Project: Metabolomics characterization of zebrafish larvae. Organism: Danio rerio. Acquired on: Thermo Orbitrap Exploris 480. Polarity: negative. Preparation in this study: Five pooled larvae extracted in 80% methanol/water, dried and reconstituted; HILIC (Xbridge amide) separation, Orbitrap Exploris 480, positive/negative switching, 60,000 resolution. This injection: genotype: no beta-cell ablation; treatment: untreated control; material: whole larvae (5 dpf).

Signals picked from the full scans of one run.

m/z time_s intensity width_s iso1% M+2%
689.149 448 5.7e5 4 - -
540.054 448 5.6e5 4 - -
625.934 448 4.9e5 3 23 -
520.005 448 4.9e5 5 - -
219.022 448 3.8e5 5 - -
442.017 448 3.1e5 5 - -
723.912 448 2.5e5 3 - -
559.086 448 2.2e5 4 - -
688.145 448 1.9e5 3 - -
454.977 448 1.7e5 3 - -
286.478 448 1.6e5 5 - -
278.950 448 1.5e5 4 - -
280.451 448 1.4e5 5 - -
314.880 448 1.2e5 3 - -
252.992 448 1.1e5 6 - -
396.575 448 1.0e5 7 - -
198.983 448 5.4e5 7 - -
516.973 448 3.9e5 3 35 -
184.010 448 3.7e5 11 - -
285.049 448 3.5e5 3 - -
260.089 448 3.3e5 5 - -
264.039 448 3.2e5 5 - -
254.959 448 3.0e5 6 - -
320.453 448 3.0e5 3 - -
175.946 448 2.7e5 7 - -
205.989 448 2.0e5 3 - -
358.066 448 1.9e5 3 - -
445.097 448 1.8e5 4 - -
178.973 448 1.8e5 15 - -
191.067 448 1.5e5 3 - -
272.110 448 1.3e5 4 - -
219.062 448 1.3e5 3 - -
264.474 448 1.2e5 5 - -
229.083 448 1.2e5 3 - -
203.015 448 1.0e5 3 - -
301.953 448 9.8e4 3 - -
270.985 448 9.5e4 4 - -
342.071 448 9.1e4 5 - -
196.895 449 4.7e5 13 - -
587.979 449 3.7e5 5 41 -
201.026 449 2.5e5 9 - -
202.120 449 2.5e5 10 - -
199.001 449 1.4e5 5 - -
166.995 449 1.0e5 9 - -
280.949 449 9.7e4 5 - -
290.100 449 7.6e4 5 - -
219.016 449 6.4e4 6 - -
285.479 450 5.4e5 6 - -
445.053 450 5.3e5 4 - -
312.579 450 3.1e5 5 - -
121.033 450 2.0e5 15 - -
310.578 450 1.6e5 5 - -
134.018 450 1.3e5 24 - -
304.061 450 1.0e5 5 - -
119.017 450 9.1e4 66 - -
169.995 450 8.6e4 9 - -
164.072 450 5.7e4 9 - -
319.091 450 5.6e5 5 - -
212.085 450 4.6e5 3 - -
312.083 450 4.1e5 5 - -
635.188 450 3.5e5 5 - -
623.166 450 2.5e5 5 - -
196.994 450 2.0e5 5 - -
709.122 450 2.0e5 4 - -
316.588 450 1.8e5 5 - -
735.170 450 1.7e5 3 - -
252.924 450 1.3e5 7 - -
99.009 450 1.1e5 9 - -
255.039 450 1.1e5 7 - -
272.089 450 9.9e4 5 - -
174.954 450 8.4e4 5 - -
205.060 450 7.3e4 5 - -
233.155 450 7.1e4 5 - -
171.006 450 6.6e4 5 - -
357.104 450 6.4e4 3 - -
193.035 450 6.3e4 5 - -
622.163 450 5.9e4 3 - -
331.126 450 5.4e4 4 - -
111.009 451 5.0e5 6 - -
91.044 451 2.8e5 5 - -
333.029 451 2.0e5 4 - -
246.489 451 1.5e5 5 - -
346.055 451 1.3e5 7 - -
96.976 451 1.3e5 11 - -
373.102 451 1.1e5 4 - -
634.185 451 1.1e5 4 - -
207.015 451 8.4e4 5 - -
418.584 451 8.1e4 6 - -
306.462 451 7.9e4 4 - -
310.003 451 7.8e4 6 - -
735.035 451 7.6e4 3 - -
248.023 451 7.3e4 4 - -
285.114 451 7.3e4 4 - -
332.135 451 7.0e4 3 - -
112.015 451 7.0e4 3 - -
569.552 451 6.0e4 3 - -
182.085 451 5.7e4 16 - -
144.067 451 5.5e4 10 - -
240.977 452 4.2e5 5 - -
193.024 452 3.3e5 19 - -
269.089 452 2.6e5 5 - -
273.465 452 2.6e5 5 21 -
886.211 452 1.8e5 6 - -
300.950 452 1.8e5 5 - -
492.982 452 1.6e5 5 - -
116.929 452 1.3e5 7 - -
234.914 452 9.4e4 5 - -
334.027 452 5.8e4 4 - -
184.028 452 5.8e4 4 - -
166.088 452 5.8e5 4 - -
350.107 452 4.6e5 3 - -
196.036 452 4.2e5 19 - -
189.052 452 4.2e5 4 - -
271.070 452 3.4e5 5 23 -
159.077 452 3.0e5 5 - -
265.068 452 2.8e5 4 - -
886.288 452 2.4e5 3 - -
886.135 452 2.0e5 5 - -
278.977 452 1.6e5 3 - -
337.082 452 1.5e5 5 - -
166.095 452 1.4e5 4 - -
347.121 452 1.3e5 5 - -
265.995 452 1.2e5 4 - -
457.085 452 1.1e5 3 - -
115.004 452 1.1e5 18 - -
205.035 452 1.0e5 20 - -
281.972 452 9.8e4 4 - -
188.035 452 9.7e4 4 - -
256.902 452 9.1e4 10 - -
359.109 452 8.9e4 3 - -
281.480 452 8.7e4 4 - -
261.109 452 7.5e4 3 - -
131.059 452 7.4e4 3 - -
199.988 452 7.4e4 5 - -
358.084 452 7.0e4 3 - -
502.989 452 6.4e4 8 - -
118.918 452 6.1e4 5 - -
768.127 452 5.5e4 3 - -
365.135 453 2.4e5 5 - -
258.075 453 2.4e5 5 - -
203.104 453 2.2e5 5 - -
291.168 453 1.8e5 3 - -
261.132 453 1.7e5 3 - -
321.060 453 1.6e5 8 - -
250.021 453 1.5e5 5 - -
124.002 453 1.3e5 8 - -
251.962 453 1.2e5 6 - -
165.085 453 1.1e5 3 - -
349.103 453 1.0e5 4 - -
146.082 453 1.0e5 4 - -
317.110 453 9.6e4 5 - -
301.108 453 8.3e4 4 - -
886.521 453 7.9e4 3 - -
356.099 453 7.8e4 4 - -
288.051 453 7.5e4 3 - -
187.010 453 7.2e4 12 - -
356.052 453 6.9e4 3 - -
111.009 454 4.9e5 6 - -
220.119 454 2.6e5 5 - -
886.059 454 1.9e5 4 - -
206.103 454 1.4e5 5 - -
885.902 454 1.0e5 5 - -
212.065 454 8.3e4 5 - -
240.485 454 5.8e4 5 - -
116.026 454 5.6e4 5 - -
120.032 454 2.3e5 8 - -
402.011 454 2.2e5 5 26 -
87.009 454 1.9e5 15 - -
355.088 454 1.7e5 5 - -
885.981 454 1.6e5 3 - -
307.981 454 1.2e5 7 - -
334.436 454 1.1e5 6 - -
272.973 454 7.5e4 3 - -
174.954 454 6.8e4 4 - -
385.102 454 6.2e4 6 - -
494.001 455 1.7e5 5 - -
116.047 455 1.6e5 4 - -
122.970 455 9.9e4 4 - -
149.072 455 9.1e4 5 - -
154.027 455 6.2e4 4 - -
341.076 456 4.7e5 5 9 -
486.221 456 1.7e5 4 - -
195.114 456 8.1e4 5 - -
219.978 456 7.0e4 5 - -
151.040 456 6.5e4 99 - -
303.095 456 5.6e4 8 - -
513.314 456 8.1e4 5 - -
384.118 456 6.8e4 4 - -
301.484 456 6.6e4 5 - -
289.116 457 1.5e5 4 - -
457.036 457 1.5e5 5 - -
271.473 457 1.1e5 4 - -
281.031 457 9.2e4 5 - -
809.807 457 8.4e4 5 - -
535.999 457 6.2e4 6 - -
278.983 457 5.4e4 4 - -
103.004 457 5.4e4 22 - -
102.056 458 5.3e5 5 7 -
442.017 458 3.3e5 7 18 -
537.002 458 2.8e5 5 - -
